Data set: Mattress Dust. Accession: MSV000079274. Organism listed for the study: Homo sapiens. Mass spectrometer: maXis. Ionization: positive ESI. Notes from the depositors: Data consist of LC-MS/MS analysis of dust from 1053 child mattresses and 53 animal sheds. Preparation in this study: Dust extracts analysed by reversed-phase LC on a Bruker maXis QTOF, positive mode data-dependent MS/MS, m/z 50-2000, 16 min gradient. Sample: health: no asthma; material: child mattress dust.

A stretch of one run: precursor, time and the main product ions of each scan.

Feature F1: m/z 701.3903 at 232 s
701.3909, 999

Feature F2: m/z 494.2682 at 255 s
133.0842, 44
144.0790, 113
262.1243, 52
491.7571, 60
494.2672, 999

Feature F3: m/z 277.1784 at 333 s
165.0706, 999
166.0740, 208
199.0317, 195
200.0362, 48
201.0296, 45
226.0795, 52
239.0853, 95
240.0907, 96
241.1009, 438
242.1074, 297
243.1143, 61
249.0511, 47
262.0536, 81

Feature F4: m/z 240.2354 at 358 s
109.0983, 55
114.9561, 58
160.0575, 70
183.1740, 145
240.2319, 999

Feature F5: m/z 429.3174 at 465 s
323.3133, 45
429.3159, 999

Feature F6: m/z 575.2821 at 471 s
455.3350, 105
456.3484, 37
575.2800, 999

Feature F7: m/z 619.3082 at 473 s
499.3588, 81
500.3640, 31
539.3490, 19
619.3079, 999

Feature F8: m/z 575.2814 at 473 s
149.0220, 76
455.3369, 141
456.3433, 48
575.2810, 999

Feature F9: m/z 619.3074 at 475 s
133.0900, 15
142.9392, 13
239.0892, 16
499.3595, 102
500.3694, 27
539.3408, 20
619.3071, 999

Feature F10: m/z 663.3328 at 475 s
543.3813, 51
661.3831, 14
663.3326, 999

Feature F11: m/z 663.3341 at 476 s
543.3807, 73
544.3939, 43
661.3932, 52
663.3336, 999

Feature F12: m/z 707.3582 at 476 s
587.4043, 39
607.4281, 28
705.4166, 27
707.3603, 999

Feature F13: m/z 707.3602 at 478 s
587.4114, 59
607.4216, 38
707.3580, 999

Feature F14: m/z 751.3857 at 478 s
650.4497, 53
651.4432, 56
751.3876, 999

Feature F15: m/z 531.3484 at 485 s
331.1706, 85
413.1972, 71
529.3577, 74
531.3485, 999

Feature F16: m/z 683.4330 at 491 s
683.4334, 999

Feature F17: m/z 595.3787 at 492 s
509.2687, 54
595.3787, 999

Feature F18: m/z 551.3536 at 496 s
127.0345, 23
551.3524, 999

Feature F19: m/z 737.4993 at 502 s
737.3812, 20
737.4985, 999

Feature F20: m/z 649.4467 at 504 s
649.3017, 9
649.4479, 999

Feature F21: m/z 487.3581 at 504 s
485.3399, 104
487.3577, 999

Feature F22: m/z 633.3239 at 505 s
513.3711, 75
585.3714, 30
633.3229, 999

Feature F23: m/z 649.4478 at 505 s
133.0862, 12
553.4304, 10
567.3224, 10
649.4479, 999

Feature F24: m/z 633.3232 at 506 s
513.3695, 69
514.3876, 36
585.3762, 63
633.3242, 999

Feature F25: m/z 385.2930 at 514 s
297.2792, 656
298.2811, 142
299.2831, 18
324.3235, 12
327.2889, 10
385.2924, 999

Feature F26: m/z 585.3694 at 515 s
133.0887, 39
177.1138, 51
188.0998, 37
377.2137, 44
585.3677, 999

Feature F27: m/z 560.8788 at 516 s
133.0856, 828
144.0772, 327
166.0889, 550
177.1122, 999
199.1288, 317
221.1408, 354
289.1634, 374
333.1858, 699
375.1974, 382
377.2097, 523
421.2412, 347

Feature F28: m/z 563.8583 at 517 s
166.0895, 52
177.1130, 176
282.2732, 72
333.1809, 49
560.8613, 49
561.3918, 144
563.8596, 999

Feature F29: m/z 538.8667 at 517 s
133.0871, 999
144.0757, 290
155.1002, 345
166.0911, 599
175.0940, 183
177.1123, 793
221.1372, 479
283.2647, 172
289.1606, 264
333.1873, 415
340.3220, 307
375.2002, 235
377.2137, 206
399.2695, 272
481.2541, 201

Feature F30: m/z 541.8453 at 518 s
133.0863, 62
144.0798, 92
166.0931, 43
177.1147, 39
221.1438, 39
283.2608, 61
340.3186, 96
378.2253, 36
526.2671, 40
539.3351, 49
541.8442, 999
